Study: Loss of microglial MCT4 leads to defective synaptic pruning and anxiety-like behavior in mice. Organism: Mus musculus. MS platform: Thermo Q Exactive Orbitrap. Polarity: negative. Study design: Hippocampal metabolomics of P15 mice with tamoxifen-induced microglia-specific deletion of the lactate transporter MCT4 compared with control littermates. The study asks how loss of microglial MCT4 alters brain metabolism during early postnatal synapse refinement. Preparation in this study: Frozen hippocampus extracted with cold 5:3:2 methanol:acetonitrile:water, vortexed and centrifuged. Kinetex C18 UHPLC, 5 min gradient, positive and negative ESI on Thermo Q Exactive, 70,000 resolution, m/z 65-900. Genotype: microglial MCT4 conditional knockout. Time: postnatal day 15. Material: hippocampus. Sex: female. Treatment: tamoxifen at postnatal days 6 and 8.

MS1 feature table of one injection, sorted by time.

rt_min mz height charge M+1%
0.56 245.970 5.6e4 - -
0.56 470.081 5.5e4 - -
0.56 178.939 5.5e4 - -
0.56 154.974 5.0e4 - -
0.56 379.946 4.2e4 - -
0.56 282.084 4.2e4 - -
0.56 564.975 4.1e4 - -
0.56 333.028 3.7e4 - -
0.56 290.099 3.2e4 - -
0.56 345.024 3.2e4 - -
0.56 86.760 2.9e4 - -
0.56 338.988 2.8e4 - -
0.56 299.942 2.6e4 - -
0.56 686.088 1.9e4 - -
0.57 241.011 8.9e4 - -
0.57 425.080 8.6e4 - -
0.57 258.038 8.5e4 - -
0.57 203.066 6.9e4 - -
0.57 233.077 6.1e4 - -
0.57 224.923 6.0e4 - -
0.57 226.995 5.9e4 - -
0.57 193.034 5.8e4 - -
0.57 248.968 5.5e4 - -
0.57 433.942 5.5e4 - -
0.57 331.071 5.2e4 - -
0.57 560.139 5.0e4 - -
0.57 219.969 4.8e4 - -
0.57 315.081 4.0e4 - -
0.57 163.024 3.9e4 - -
0.57 261.986 3.8e4 - -
0.57 185.011 3.5e4 - -
0.57 129.031 3.5e4 - -
0.57 331.045 3.4e4 - -
0.57 547.120 2.5e4 - -
0.57 344.075 9.3e4 - -
0.57 126.986 9.2e4 - -
0.57 152.001 9.1e4 - -
0.57 378.012 9.0e4 - -
0.57 204.003 9.0e4 - -
0.57 320.054 8.9e4 - -
0.57 475.988 8.7e4 - -
0.57 187.041 8.6e4 - -
0.57 321.087 7.6e4 - -
0.57 290.088 7.4e4 - -
0.57 98.965 7.4e4 - -
0.57 242.991 7.2e4 - -
0.57 413.073 7.0e4 - -
0.57 105.018 6.6e4 - -
0.57 163.839 6.4e4 - -
0.57 112.953 6.4e4 - -
0.57 72.991 6.3e4 - -
0.57 279.083 6.2e4 - -
0.57 138.889 6.1e4 - -
0.57 260.088 5.9e4 - -
0.57 502.030 5.8e4 - -
0.57 363.034 5.3e4 - -
0.57 238.939 5.2e4 - -
0.57 333.049 4.9e4 - -
0.57 183.970 4.6e4 - -
0.57 121.039 4.5e4 - -
0.57 208.985 4.3e4 - -
0.57 301.065 4.3e4 - -
0.57 429.057 4.2e4 - -
0.57 628.081 4.2e4 - -
0.57 357.947 4.2e4 - -
0.57 294.028 3.7e4 - -
0.57 95.951 3.7e4 - -
0.57 225.922 3.6e4 - -
0.57 259.012 3.5e4 - -
0.57 337.082 3.5e4 - -
0.57 80.915 3.4e4 - -
0.57 206.001 3.1e4 - -
0.57 168.529 2.7e4 - -
0.57 192.957 2.6e4 - -
0.58 189.039 9.2e4 - -
0.58 427.088 9.1e4 - -
0.58 142.997 8.7e4 - -
0.58 220.032 8.5e4 - -
0.58 153.867 7.4e4 - -
0.58 231.098 6.6e4 - -
0.58 287.052 5.6e4 - -
0.58 587.119 5.3e4 - -
0.58 586.035 5.3e4 - -
0.58 223.926 5.2e4 - -
0.58 530.105 4.8e4 - -
0.58 315.096 3.7e4 - -
0.58 76.519 3.6e4 - -
0.58 143.045 3.4e4 - -
0.59 694.101 8.8e4 - -
0.59 479.093 7.4e4 - -
0.59 542.009 6.1e4 - -
0.59 141.007 3.9e4 - -
0.59 751.114 2.7e4 - -
0.59 134.045 7.7e4 - -
0.59 142.015 7.1e4 - -
0.59 182.058 6.5e4 - -
0.59 116.034 6.4e4 - -
0.59 281.068 6.3e4 - -
0.59 122.984 5.8e4 - -
0.59 529.121 5.4e4 - -
0.59 152.533 4.7e4 - -
0.59 288.120 4.4e4 - -
0.59 217.082 2.9e4 - -
0.59 406.001 2.8e4 - -
0.59 469.077 2.6e4 - -
0.59 585.051 2.6e4 - -
0.59 133.990 2.5e4 - -
0.59 254.078 2.5e4 - -
0.60 328.058 9.2e4 - -
0.60 259.970 7.4e4 - -
0.60 96.971 6.6e4 - -
0.60 197.969 5.4e4 - -
0.60 426.035 4.4e4 - -
0.60 239.937 3.6e4 - -
0.60 249.042 3.0e4 - -
0.60 84.027 2.5e4 - -
0.60 464.096 2.3e4 - -
0.60 230.043 2.1e4 - -
0.60 362.993 1.7e4 - -
0.60 199.037 1.6e4 - -
0.60 256.049 1.6e4 - -
0.60 154.927 5.5e4 - -
0.62 347.102 9.2e4 - -
0.62 137.034 4.0e4 - -
0.62 249.966 2.8e4 - -
0.62 217.988 2.2e4 - -
0.62 285.926 1.7e4 - -
0.62 199.966 1.5e4 - -
0.62 145.049 1.3e4 - -
0.62 325.012 1.3e4 - -
0.62 115.038 9.1e4 - -
0.62 247.970 8.7e4 - -
0.62 127.000 6.9e4 - -
0.62 201.024 3.5e4 - -
0.62 177.967 3.5e4 - -
0.62 244.059 3.5e4 - -
0.62 254.958 3.2e4 - -
0.62 229.998 3.0e4 - -
0.62 95.979 3.0e4 - -
0.62 172.957 2.7e4 - -
0.62 170.892 2.4e4 - -
0.62 108.936 2.3e4 - -
0.62 281.969 2.1e4 - -
0.62 150.947 2.1e4 - -
0.62 164.894 1.9e4 - -
0.62 164.956 1.8e4 - -
0.62 136.931 1.7e4 - -
0.63 236.971 6.6e4 - -
0.63 96.008 2.1e4 - -
0.63 105.044 1.3e4 - -
0.63 472.054 9.2e4 - -
0.63 155.045 8.7e4 - -
0.63 265.026 8.6e4 - -
0.63 266.088 8.4e4 - -
0.63 221.029 7.2e4 - -
0.63 471.069 7.2e4 - -
0.63 65.013 3.1e4 - -
0.63 269.088 1.4e4 - -
0.64 254.088 8.4e4 - -
0.64 141.018 7.7e4 - -
0.64 640.070 6.1e4 - -
0.64 765.084 5.2e4 - -
0.64 307.114 3.8e4 - -
0.64 159.029 3.2e4 - -
0.64 205.921 2.5e4 - -
0.64 346.989 2.2e4 - -
0.65 521.032 8.3e4 - -
0.65 121.990 6.1e4 - -
0.65 268.103 5.9e4 - -
0.65 128.006 5.9e4 - -
0.65 80.963 5.1e4 - -
0.65 112.986 5.0e4 - -
0.65 376.032 5.0e4 - -
0.65 169.061 2.5e4 - -
0.65 459.139 2.4e4 - -
0.65 98.034 1.8e4 - -
0.65 223.932 9.2e4 - -
0.65 250.020 9.1e4 - -
0.65 506.124 8.9e4 - -
0.65 92.024 8.1e4 - -
0.65 771.062 7.1e4 - -
0.65 302.100 7.0e4 - -
0.65 299.103 6.4e4 - -
0.65 93.971 5.6e4 - -
0.65 429.955 4.4e4 - -
0.65 112.984 4.0e4 - -
0.65 101.070 3.5e4 - -
0.65 433.038 3.4e4 - -
0.65 272.072 2.4e4 - -
0.65 286.080 2.2e4 - -
0.65 73.015 2.0e4 - -
0.66 220.118 9.4e4 - -
0.66 632.115 9.1e4 - -
0.66 108.011 7.7e4 - -
0.66 185.081 2.9e4 - -
0.66 119.974 2.1e4 - -
0.66 149.044 6.1e4 - -
0.66 638.171 5.5e4 - -
0.66 466.123 4.7e4 - -
0.67 276.131 9.5e4 - -
0.67 898.314 7.4e4 - -
0.67 407.200 7.4e4 - -
0.67 89.036 6.1e4 - -
0.67 387.164 5.8e4 - -
0.67 291.167 4.0e4 - -
0.67 131.034 3.9e4 - -
0.67 97.027 3.8e4 - -
0.67 527.164 2.9e4 - -
0.67 430.147 2.5e4 - -
0.67 402.150 2.4e4 - -
0.67 282.051 8.2e4 - -
0.67 137.034 7.9e4 - -
0.67 523.269 6.1e4 - -
0.67 424.093 5.6e4 - -
0.67 288.051 5.6e4 - -
0.67 212.064 4.3e4 - -
0.67 359.109 3.7e4 - -
0.67 144.076 3.6e4 - -
0.67 609.137 3.0e4 - -
0.67 370.146 2.8e4 - -
0.67 134.016 2.1e4 - -
0.67 155.058 1.8e4 - -
0.67 195.050 1.6e4 - -
0.67 313.128 1.6e4 - -
0.67 99.044 1.6e4 - -
0.68 228.038 8.9e4 - -
0.68 484.123 8.9e4 - -
0.68 209.066 6.9e4 - -
0.68 298.113 6.5e4 - -
0.68 418.038 3.9e4 - -
0.68 228.030 3.5e4 - -
0.68 345.097 2.9e4 - -
0.68 198.049 2.9e4 - -
0.68 254.034 2.8e4 - -
0.68 274.035 2.6e4 - -
0.68 166.038 2.3e4 - -
0.68 299.078 2.2e4 - -
0.68 214.014 2.1e4 - -
0.68 341.108 1.6e4 - -
0.69 165.039 8.3e4 - -
0.69 83.012 6.7e4 - -
0.69 222.097 4.0e4 - -
0.69 293.024 3.9e4 - -
0.69 159.893 2.4e4 - -
0.69 100.002 1.7e4 - -
0.69 293.062 1.4e4 - -
0.69 334.045 8.0e4 - -
0.69 168.077 5.5e4 - -
0.69 401.057 3.7e4 - -
0.69 348.060 3.5e4 - -
0.69 100.039 2.4e4 - -
0.69 578.173 2.3e4 - -
0.69 253.092 1.9e4 - -
0.69 94.028 1.0e4 - -
0.70 290.945 9.4e4 - -
0.70 254.015 8.6e4 - -
0.70 314.028 8.2e4 - -
0.70 177.039 8.0e4 - -
0.70 319.078 8.0e4 - -
0.70 124.986 7.8e4 - -
0.70 282.084 7.8e4 - -
0.70 332.039 7.7e4 - -
0.70 374.131 7.2e4 - -
0.70 365.050 6.6e4 - -
0.70 289.067 6.6e4 - -
0.70 298.023 6.5e4 - -
0.70 175.024 6.5e4 - -
0.70 245.077 6.1e4 - -
0.70 136.027 5.5e4 - -
0.70 272.934 5.4e4 - -
0.70 157.086 4.8e4 - -
0.70 236.971 4.7e4 - -
0.70 341.039 4.1e4 - -
0.70 320.005 4.1e4 - -
0.70 210.982 3.8e4 - -
0.70 187.108 3.6e4 - -
0.70 288.083 3.6e4 - -
0.70 171.101 3.6e4 - -
0.70 338.073 3.2e4 - -
0.70 156.894 3.0e4 - -
0.70 150.038 3.0e4 - -
0.70 279.038 2.9e4 - -
0.70 308.955 2.8e4 - -
0.70 67.017 2.3e4 - -
0.70 142.013 2.2e4 - -
0.70 236.004 2.1e4 - -
0.70 83.011 2.1e4 - -
0.70 539.066 2.1e4 - -
0.70 408.092 2.1e4 - -
0.70 244.058 1.9e4 - -
0.70 110.023 1.8e4 - -
0.70 228.063 1.6e4 - -
0.70 287.008 1.6e4 - -
0.70 160.060 1.5e4 - -
0.70 336.105 1.4e4 - -
0.70 308.098 1.4e4 - -
0.70 164.894 1.4e4 - -
0.70 405.048 1.3e4 - -
0.70 158.938 1.2e4 - -
0.70 320.062 1.1e4 - -
0.70 155.070 1.1e4 - -
0.70 307.080 1.0e4 - -
0.71 134.046 6.1e4 - -
0.71 130.943 4.1e4 - -
0.71 223.045 3.7e4 - -
0.71 303.012 1.6e4 - -
0.71 181.965 1.3e4 - -
0.71 243.966 3.9e4 - -
0.71 188.020 9.6e3 - -
0.72 194.946 2.7e4 - -
0.72 237.988 2.5e4 - -
0.72 271.998 1.7e4 - -
0.73 161.099 8.9e4 - -
0.73 270.003 4.6e4 - -
0.73 186.019 4.3e4 - -
0.73 152.926 3.0e4 - -
0.73 174.946 3.0e4 - -
0.73 197.974 2.6e4 - -
0.73 221.957 2.5e4 - -
0.73 192.964 2.1e4 - -
0.73 196.894 1.9e4 - -
0.73 135.893 1.9e4 - -
0.73 176.935 1.9e4 - -
0.73 228.965 1.6e4 - -
0.73 90.932 1.5e4 - -
0.73 255.987 1.4e4 - -
0.73 270.976 1.0e4 - -
0.73 254.959 9.8e3 - -
0.73 118.931 9.4e3 - -
0.73 99.924 6.7e3 - -
0.74 188.971 5.5e4 - -
0.74 108.995 5.5e4 - -
0.74 104.986 5.4e4 - -
0.74 118.965 4.2e4 - -
0.74 146.996 4.0e4 - -
0.74 189.007 3.6e4 - -
0.74 76.968 3.6e4 - -
0.74 95.979 3.4e4 - -
0.74 146.960 3.2e4 - -
0.74 172.957 3.2e4 - -
0.74 194.905 3.0e4 - -
0.74 193.962 2.6e4 - -
0.74 168.948 2.2e4 - -
0.74 194.936 2.2e4 - -
0.74 210.959 1.5e4 - -
0.74 91.930 1.3e4 - -
0.74 187.009 1.1e4 - -
0.74 156.000 9.8e3 - -
0.74 271.940 9.4e3 - -
0.74 257.982 7.5e3 - -
0.74 168.027 9.2e4 - -
0.74 167.043 6.4e4 - -
0.74 194.990 5.1e4 - -
0.74 163.999 4.7e4 - -
0.74 118.950 4.7e4 - -
0.74 156.942 3.5e4 - -
0.74 176.043 3.1e4 - -
0.74 136.961 2.9e4 - -
0.74 369.021 2.6e4 - -
0.74 255.012 2.5e4 - -
0.74 154.011 2.2e4 - -
0.74 216.928 2.1e4 - -
0.74 161.992 1.9e4 - -
0.74 220.959 1.8e4 - -
0.74 207.989 1.8e4 - -
0.74 259.970 1.3e4 - -
0.74 196.023 1.3e4 - -
0.74 151.000 1.2e4 - -
0.74 201.037 1.2e4 - -
0.74 154.946 1.0e4 - -
0.75 204.970 8.3e4 - -
0.75 134.972 5.8e4 - -
0.75 164.956 5.0e4 - -
0.75 200.954 2.8e4 - -
0.75 182.988 2.6e4 - -
0.75 71.010 2.4e4 - -
0.75 185.090 2.3e4 - -
0.75 214.939 2.0e4 - -
0.75 207.998 2.0e4 - -
0.76 176.983 9.5e4 - -
0.76 220.944 8.0e4 - -
0.76 218.949 8.0e4 - -
0.76 116.958 7.4e4 - -
0.76 162.967 7.3e4 - -
0.76 152.977 7.1e4 - -
0.76 178.972 6.5e4 - -
0.76 180.951 6.0e4 - -
0.76 250.897 5.2e4 - -
0.76 160.948 4.7e4 - -
0.76 166.935 4.6e4 - -
0.76 316.927 4.3e4 - -
0.76 131.081 3.1e4 - -
0.76 191.994 2.5e4 - -
0.76 222.014 2.4e4 - -
0.76 234.981 2.4e4 - -
0.76 284.990 1.8e4 - -
0.76 256.996 1.7e4 - -
0.76 130.040 8.7e3 - -
0.77 246.981 9.3e4 - -
0.77 182.967 8.1e4 - -
